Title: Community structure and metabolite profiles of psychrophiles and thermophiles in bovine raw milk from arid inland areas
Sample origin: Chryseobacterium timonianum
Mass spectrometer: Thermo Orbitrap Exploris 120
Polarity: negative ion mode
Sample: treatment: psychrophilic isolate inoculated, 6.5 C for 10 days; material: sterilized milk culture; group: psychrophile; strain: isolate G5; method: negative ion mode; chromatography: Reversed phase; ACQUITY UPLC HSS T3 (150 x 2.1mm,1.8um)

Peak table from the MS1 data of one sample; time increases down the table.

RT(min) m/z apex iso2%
0.39 312.8572 2.0e4 -
0.39 195.8941 1.4e4 -
0.39 396.8258 1.2e4 -
0.40 100.9337 3.4e4 -
0.40 390.8322 1.3e4 -
0.40 165.0560 1.8e4 -
0.40 426.9860 1.6e4 -
0.40 101.0246 1.2e5 -
0.40 178.9031 1.2e4 -
0.41 198.0043 1.4e4 -
0.41 368.9185 1.2e4 -
0.41 347.0246 1.2e4 -
0.43 396.8656 1.2e4 -
0.43 218.8528 1.2e4 -
0.44 132.9236 2.9e4 -
0.44 194.9244 2.1e4 -
0.45 166.0512 1.3e4 -
0.45 164.0719 1.2e4 -
0.47 375.0058 3.6e4 -
0.47 502.9662 1.2e4 -
0.48 143.0716 1.4e4 -
0.48 199.1343 1.3e4 -
0.48 201.1133 1.2e4 -
0.49 155.9471 1.2e4 -
0.49 416.9259 1.2e4 -
0.49 101.0246 1.1e5 -
0.49 194.9177 7.4e4 -
0.49 333.8585 1.2e4 -
0.50 125.0358 1.4e4 -
0.50 140.0355 1.2e4 -
0.50 118.9271 7.7e4 -
0.50 144.0456 1.3e4 -
0.51 311.9021 1.6e4 -
0.52 255.8806 4.5e4 -
0.52 187.1090 1.3e4 -
0.53 129.0559 1.5e5 -
0.53 101.0246 1.2e5 -
0.53 183.0300 1.3e4 -
0.53 195.8941 1.2e4 -
0.53 364.8896 1.9e4 -
